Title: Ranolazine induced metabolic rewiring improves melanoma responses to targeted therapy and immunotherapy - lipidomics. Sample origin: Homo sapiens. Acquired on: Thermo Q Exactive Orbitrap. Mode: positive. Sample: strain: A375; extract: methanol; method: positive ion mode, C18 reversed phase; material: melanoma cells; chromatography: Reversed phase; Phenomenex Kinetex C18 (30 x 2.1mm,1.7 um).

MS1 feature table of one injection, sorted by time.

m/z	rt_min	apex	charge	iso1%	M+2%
530.3338	4.52	3.4e4	-	-	-
314.1602	4.52	3.4e4	-	-	-
208.1183	4.54	8.7e4	-	-	-
350.2178	4.54	5.1e4	-	-	-
216.1235	4.54	4.5e4	-	-	-
315.1443	4.54	4.2e4	-	-	-
441.2482	4.54	4.2e4	-	-	-
418.2227	4.54	4.1e4	-	-	-
203.1434	4.54	3.7e4	-	-	-
365.1964	4.54	3.7e4	-	-	-
167.1433	4.54	3.5e4	-	-	-
348.1656	4.54	3.5e4	-	-	-
518.3699	4.54	3.3e4	-	-	-
395.2073	4.54	3.3e4	-	-	-
409.2586	4.54	3.1e4	-	-	-
175.1484	4.54	3.0e4	-	-	-
185.0811	4.56	8.7e4	-	-	-
132.1435	4.56	6.9e4	-	-	-
420.2236	4.56	6.4e4	-	-	-
189.1277	4.56	4.5e4	-	-	-
284.1497	4.56	3.9e4	-	-	-
367.2486	4.56	3.9e4	-	-	-
213.1852	4.56	3.4e4	-	-	-
246.1703	4.56	3.1e4	-	-	-
310.2016	4.56	2.9e4	-	-	-
484.2702	4.58	2.4e5	-	-	-
135.0840	4.58	1.2e5	-	-	-
229.1074	4.58	5.9e4	-	-	-
352.1970	4.58	5.7e4	-	-	-
259.1181	4.58	3.9e4	-	-	-
418.2076	4.58	3.5e4	-	-	-
462.2340	4.58	3.4e4	-	-	-
238.1440	4.58	3.4e4	-	-	-
406.2804	4.58	3.3e4	-	-	-
335.2218	4.58	3.2e4	-	-	-
303.1806	4.58	3.2e4	-	-	-
297.2065	4.58	3.1e4	-	-	-
137.0963	4.60	2.2e5	-	-	-
196.1335	4.60	1.8e5	-	-	-
253.1437	4.60	1.2e5	-	-	-
255.1594	4.60	1.1e5	-	-	-
247.0510	4.60	1.1e5	-	-	-
257.1386	4.60	1.0e5	-	-	-
199.0968	4.60	9.5e4	-	-	-
376.2329	4.60	9.3e4	-	-	-
260.1496	4.60	8.9e4	-	-	-
186.1128	4.60	7.2e4	-	-	-
167.0706	4.60	7.2e4	-	-	-
290.0819	4.60	6.5e4	-	-	-
257.2114	4.60	4.8e4	-	-	-
237.1125	4.60	4.7e4	-	-	-
228.1234	4.60	4.5e4	-	-	-
436.2338	4.60	4.4e4	-	-	-
193.0863	4.60	3.9e4	-	-	-
275.1491	4.60	3.1e4	-	-	-
210.1491	4.60	3.0e4	-	-	-
145.1014	4.63	3.5e4	-	-	-
268.1547	4.65	4.6e4	-	-	-
350.1813	4.65	3.4e4	-	-	-
330.1914	4.67	4.4e4	-	-	-
298.1654	4.67	4.1e4	-	-	-
287.1857	4.67	4.1e4	-	-	-
335.1898	4.67	4.0e4	-	-	-
450.2342	4.67	3.4e4	-	-	-
271.0509	4.67	3.3e4	-	-	-
256.1182	4.67	3.1e4	-	-	-
544.3853	4.67	3.1e4	-	-	-
325.2378	4.67	3.0e4	-	-	-
436.2699	4.69	2.9e5	-	-	-
419.2434	4.69	1.0e5	-	-	-
306.1552	4.69	7.1e4	-	-	-
522.2916	4.69	3.9e4	-	-	-
414.2850	4.69	3.7e4	-	-	-
273.1335	4.71	6.3e4	-	-	-
318.1551	4.71	3.9e4	-	-	-
288.1446	4.71	3.8e4	-	-	-
431.2427	4.71	3.7e4	-	-	-
125.0964	4.71	3.6e4	-	-	-
377.1967	4.74	9.7e4	-	-	-
264.1445	4.74	5.4e4	-	-	-
240.1233	4.74	4.6e4	-	-	-
722.5108	4.74	3.0e4	-	-	-
210.1339	4.76	2.3e5	-	-	-
343.2958	4.76	1.2e5	-	-	-
171.0654	4.76	8.2e4	-	-	-
234.1340	4.76	6.1e4	-	-	-
240.2326	4.76	5.3e4	-	-	-
180.1021	4.78	2.8e5	-	-	-
166.0865	4.78	1.2e5	-	-	-
332.3315	4.78	9.2e4	-	-	-
212.0591	4.78	8.9e4	-	-	-
290.2693	4.78	2.8e4	-	-	-
219.0908	4.80	2.8e5	-	-	-
277.2853	4.80	2.5e5	1	15	-
203.1131	4.80	2.2e5	-	-	-
184.0822	4.80	1.4e5	-	-	-
199.0015	4.80	1.3e5	-	-	-
399.1782	4.80	1.3e5	-	-	-
133.1358	4.80	5.1e4	-	-	-
236.2358	4.80	5.1e4	-	-	-
